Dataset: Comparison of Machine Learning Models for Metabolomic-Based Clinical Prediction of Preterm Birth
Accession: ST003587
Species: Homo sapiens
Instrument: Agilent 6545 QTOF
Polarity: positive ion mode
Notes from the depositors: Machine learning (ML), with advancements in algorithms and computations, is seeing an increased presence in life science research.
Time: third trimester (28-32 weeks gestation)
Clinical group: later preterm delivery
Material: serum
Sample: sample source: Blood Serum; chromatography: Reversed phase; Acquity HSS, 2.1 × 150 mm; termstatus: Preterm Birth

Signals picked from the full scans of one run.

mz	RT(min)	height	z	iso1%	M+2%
289.177	7.98	5.1e2	-	-	-
492.180	7.98	4.9e2	-	-	-
323.181	7.98	4.4e2	-	-	-
367.211	7.99	1.7e3	-	-	-
212.088	7.99	1.4e3	2	24	-
225.196	7.99	4.5e2	-	-	-
172.169	7.99	3.1e3	1	11	-
379.171	7.99	7.3e2	-	-	-
379.208	8.00	6.3e2	-	-	-
286.273	8.01	1.6e3	1	28	-
294.204	8.01	1.4e3	-	-	-
147.031	8.01	8.5e2	-	-	-
205.120	8.01	1.1e3	-	-	-
425.260	8.02	9.5e2	2	40	-
272.221	8.02	5.6e2	-	-	-
251.161	8.02	5.0e2	-	-	-
255.158	8.02	1.4e3	-	-	-
299.122	8.02	5.7e2	-	-	-
273.146	8.03	4.6e2	-	-	-
265.104	8.04	1.5e3	-	-	-
369.187	8.04	5.6e2	-	-	-
385.137	8.04	4.9e2	-	-	-
420.198	8.05	6.2e2	-	-	-
225.148	8.05	5.1e2	-	-	-
132.004	8.06	1.7e3	-	-	-
247.130	8.06	1.1e3	-	-	-
249.146	8.06	1.8e3	-	-	-
223.130	8.06	6.7e2	-	-	-
272.258	8.07	2.2e3	1	16	-
332.182	8.07	1.2e3	-	-	-
209.154	8.08	7.6e2	-	-	-
261.109	8.08	6.3e2	-	-	-
321.145	8.08	4.8e2	-	-	-
289.140	8.09	2.2e3	1	19	-
353.192	8.10	1.5e3	-	-	-
307.187	8.10	1.0e3	-	-	-
212.088	8.11	2.4e3	2	25	-
178.122	8.11	9.1e2	-	-	-
373.272	8.11	4.9e2	-	-	-
232.601	8.11	8.8e2	-	-	-
311.182	8.11	7.7e2	-	-	-
403.252	8.11	6.4e2	-	-	-
349.161	8.11	6.3e2	-	-	-
385.221	8.12	2.3e3	1	19	-
367.210	8.12	1.9e3	-	-	-
402.247	8.12	6.6e2	-	-	-
330.167	8.12	8.4e2	-	-	-
267.120	8.13	7.3e2	-	-	-
425.213	8.13	6.5e2	-	-	-
417.245	8.13	6.5e2	-	-	-
265.104	8.14	2.5e3	1	13	-
101.950	8.14	1.9e3	-	-	-
156.578	8.14	8.7e2	-	-	-
347.218	8.14	6.6e2	-	-	-
131.002	8.15	4.5e2	-	-	-
233.114	8.16	2.0e3	1	16	-
305.171	8.16	5.4e2	-	-	-
307.151	8.17	5.9e2	-	-	-
295.151	8.17	4.5e2	-	-	-
286.273	8.17	2.2e3	1	19	-
369.223	8.17	1.8e3	1	18	-
393.187	8.18	1.1e3	-	-	-
142.976	8.18	1.6e3	-	-	-
337.161	8.18	4.5e2	-	-	-
299.182	8.19	2.7e3	1	13	-
224.096	8.19	6.1e2	-	-	-
183.069	8.19	6.0e2	-	-	-
265.145	8.19	5.6e2	-	-	-
383.172	8.19	4.9e2	-	-	-
472.302	8.20	1.4e3	1	29	-
285.065	8.20	8.6e2	-	-	-
450.320	8.20	6.9e2	-	-	-
244.638	8.20	4.5e2	-	-	-
184.003	8.20	4.4e2	-	-	-
379.208	8.20	1.0e3	-	-	-
414.299	8.20	7.4e2	-	-	-
432.310	8.20	7.3e2	-	-	-
373.218	8.21	6.1e2	-	-	-
257.071	8.21	6.0e2	-	-	-
179.143	8.21	5.8e2	-	-	-
347.265	8.21	5.3e2	-	-	-
230.113	8.21	5.0e2	-	-	-
351.177	8.21	4.7e2	-	-	-
302.305	8.21	1.9e3	1	21	-
219.135	8.21	5.9e2	-	-	-
421.182	8.22	7.5e2	-	-	-
439.192	8.22	6.8e2	-	-	-
437.177	8.22	6.2e2	-	-	-
299.146	8.23	9.8e2	-	-	-
255.098	8.23	7.5e2	-	-	-
322.201	8.23	5.8e2	-	-	-
630.386	8.23	4.8e2	-	-	-
240.121	8.23	1.2e3	-	-	-
233.151	8.24	1.9e3	-	-	-
248.162	8.24	9.0e2	-	-	-
586.360	8.24	6.4e2	2	73	-
275.123	8.24	5.2e2	-	-	-
418.252	8.24	5.1e2	-	-	-
253.141	8.25	7.9e2	-	-	-
291.156	8.25	6.9e2	-	-	-
